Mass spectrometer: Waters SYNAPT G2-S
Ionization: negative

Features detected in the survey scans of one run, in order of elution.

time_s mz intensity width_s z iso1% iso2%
293 395.168 1.0e3 4 - - -
293 210.075 8.1e2 4 - - -
293 391.197 6.2e2 4 - - -
293 439.160 5.8e2 5 - - -
293 242.139 5.3e2 7 - - -
293 179.055 5.0e2 4 - - -
293 119.034 4.5e2 5 - - -
293 525.131 4.3e2 5 - - -
293 473.110 4.1e2 7 - - -
293 463.156 3.7e2 4 - - -
293 503.146 3.4e2 8 - - -
293 691.188 2.8e2 16 - - -
293 188.012 2.6e2 12 - - -
293 259.028 2.3e2 29 - - -
293 183.102 2.0e2 9 - - -
293 229.018 1.7e2 6 - - -
294 323.161 2.2e3 4 - - -
294 345.136 3.0e2 7 - - -
294 474.123 2.3e2 4 - - -
294 481.076 2.0e2 7 - - -
294 415.197 1.7e2 21 - - -
295 219.138 4.7e2 5 - - -
295 331.116 3.7e2 4 - - -
295 271.059 3.2e2 7 - - -
295 341.125 3.0e2 3 - - -
295 493.170 2.5e2 4 - - -
295 111.009 1.8e2 8 - - -
295 511.052 1.6e2 10 - - -
295 377.182 1.6e2 7 - - -
296 273.170 1.1e3 5 - - -
296 256.155 1.1e3 6 - - -
296 459.092 7.0e2 7 1 27 -
296 308.110 5.2e2 5 - - -
296 283.059 5.0e2 6 - - -
296 229.144 2.2e2 7 - - -
296 297.170 2.2e2 10 - - -
296 371.132 1.7e2 7 - - -
297 243.123 1.7e3 5 1 18 -
297 332.116 3.9e2 28 - - -
297 265.105 3.7e2 13 - - -
297 479.114 2.8e2 12 - - -
297 146.960 2.7e2 38 - - -
297 459.133 1.8e2 10 - - -
299 361.150 1.6e3 6 - - -
299 223.060 1.3e3 6 - - -
299 429.211 1.1e3 6 - - -
299 283.049 9.9e2 5 - - -
299 203.068 5.2e2 6 - - -
299 289.066 5.1e2 5 - - -
299 455.190 4.1e2 9 - - -
299 333.010 3.8e2 10 - - -
299 197.118 3.5e2 13 - - -
299 336.145 2.1e2 10 - - -
299 344.021 1.7e2 5 - - -
300 268.155 1.9e3 6 - - -
300 186.113 7.7e2 6 - - -
300 391.102 6.5e2 7 - - -
300 245.043 3.4e2 5 - - -
300 137.097 2.7e2 9 - - -
300 376.144 1.9e2 13 - - -
301 215.107 1.1e3 5 - - -
301 327.084 5.6e2 4 - - -
301 453.176 3.8e2 6 - - -
301 432.225 3.3e2 6 - - -
301 439.187 2.4e2 4 - - -
301 389.055 2.4e2 4 - - -
301 637.134 2.3e2 12 - - -
302 246.077 4.3e2 4 - - -
302 381.228 3.6e2 4 - - -
302 251.128 2.6e2 5 - - -
302 510.044 1.9e2 27 - - -
303 515.086 1.6e3 17 1 34 -
303 409.147 8.0e2 5 - - -
303 227.108 7.6e2 5 - - -
303 245.118 5.7e2 5 - - -
303 393.158 4.0e2 8 - - -
303 352.137 3.2e2 6 - - -
303 399.168 1.9e2 11 - - -
304 284.150 1.8e3 5 1 11 -
304 365.018 9.7e2 37 - - -
304 197.082 5.6e2 4 - - -
304 359.170 3.6e2 7 - - -
304 276.087 2.9e2 4 - - -
304 483.101 1.6e2 14 - - -
304 598.123 1.6e2 8 - - -
305 256.155 3.1e3 5 1 17 -
305 174.956 1.5e3 68 - - -
305 323.136 6.5e2 5 - - -
305 219.063 3.6e2 5 - - -
305 457.078 3.2e2 6 - - -
305 285.132 3.2e2 5 - - -
305 324.142 3.0e2 6 - - -
305 218.998 2.8e2 10 - - -
305 145.930 2.7e2 9 - - -
305 153.091 2.4e2 6 - - -
305 261.113 2.0e2 4 - - -
305 200.986 2.0e2 11 - - -
305 474.088 1.8e2 6 - - -
306 288.182 8.4e2 4 - - -
306 320.154 7.6e2 4 - - -
306 387.113 7.0e2 8 - - -
306 373.096 3.3e2 8 - - -
306 583.259 2.6e2 6 - - -
306 425.146 1.9e2 11 - - -
307 266.139 2.8e3 6 1 17 -
307 553.194 8.6e2 5 - - -
307 334.127 5.3e2 8 - - -
307 577.124 4.5e2 6 - - -
307 629.266 4.4e2 7 - - -
307 427.198 4.1e2 7 - - -
307 529.060 3.2e2 12 - - -
307 461.072 2.8e2 9 - - -
307 286.167 2.5e2 11 - - -
307 517.089 2.3e2 18 - - -
307 291.090 2.2e2 11 - - -
307 304.913 2.1e2 23 - - -
308 379.142 1.6e3 9 1 20 -
308 521.129 4.6e2 6 - - -
308 306.134 4.1e2 4 - - -
308 201.112 3.1e2 7 - - -
308 334.132 2.6e2 8 - - -
308 447.129 2.6e2 8 - - -
308 523.093 2.1e2 8 - - -
308 277.000 1.7e2 14 - - -
310 787.265 1.0e3 6 - - -
310 265.145 9.9e2 9 - - -
310 289.165 4.7e2 5 - - -
311 361.186 1.2e3 5 - - -
311 193.035 6.8e2 10 - - -
311 236.093 4.6e2 39 - - -
311 271.116 4.2e2 4 - - -
311 513.130 3.7e2 3 - - -
311 273.172 3.3e2 11 - - -
311 198.114 1.9e2 12 - - -
311 442.117 1.6e2 7 - - -
311 237.055 1.6e2 5 - - -
312 451.159 1.5e3 6 1 11 -
312 199.097 1.5e3 7 - - -
312 448.219 7.9e2 6 - - -
312 322.072 3.7e2 4 - - -
312 429.175 3.4e2 8 - - -
312 479.111 3.0e2 21 - - -
313 452.195 2.9e3 5 1 20 -
313 351.000 9.1e2 14 - - -
313 347.205 5.3e2 6 - - -
313 443.191 3.6e2 11 - - -
313 375.164 2.9e2 5 - - -
313 222.077 2.7e2 10 - - -
313 440.169 2.5e2 5 - - -
313 395.168 2.3e2 9 - - -
313 243.158 1.6e2 8 - - -
314 200.129 8.5e2 5 - - -
314 320.153 5.2e2 5 - - -
314 196.097 5.0e2 7 - - -
314 157.086 3.1e2 7 - - -
314 264.086 2.6e2 5 - - -
314 230.139 2.2e2 4 - - -
314 333.132 2.2e2 12 - - -
314 608.137 2.0e2 17 - - -
315 391.196 1.2e3 5 1 23 -
315 207.012 4.9e2 5 - - -
315 271.060 4.1e2 8 - - -
315 272.061 2.2e2 18 - - -
315 130.087 2.1e2 4 - - -
315 411.168 2.0e2 8 - - -
315 297.171 1.8e2 14 - - -
316 284.149 1.9e3 5 1 31 -
316 278.138 4.9e2 4 - - -
316 352.137 3.0e2 5 - - -
316 399.164 2.9e2 9 - - -
316 435.228 2.8e2 5 - - -
316 285.135 2.6e2 9 - - -
316 162.022 2.2e2 17 - - -
317 350.005 3.0e3 28 - - -
317 355.139 1.4e3 5 1 18 -
317 435.222 5.1e2 6 - - -
317 431.226 3.8e2 4 - - -
317 356.116 2.6e2 6 - - -
317 112.985 2.4e2 7 - - -
317 371.986 1.9e2 8 - - -
317 123.044 1.8e2 8 - - -
317 345.157 1.7e2 10 - - -
318 256.155 1.0e3 6 - - -
318 373.187 7.6e2 6 - - -
318 334.131 6.1e2 8 - - -
318 376.140 2.9e2 9 - - -
319 473.145 2.7e3 6 1 35 -
319 270.133 1.0e3 6 - - -
319 245.138 7.3e2 6 1 10 -
319 607.130 6.0e2 32 - - -
319 495.126 3.2e2 7 - - -
319 360.183 3.1e2 4 - - -
319 282.134 3.0e2 8 - - -
319 421.161 1.7e2 12 - - -
319 299.184 1.6e2 8 - - -
320 339.108 1.4e3 5 - - -
320 268.154 2.9e2 13 - - -
320 547.022 2.0e2 11 - - -
320 116.928 1.8e2 24 - - -
322 266.139 1.4e3 6 - - -
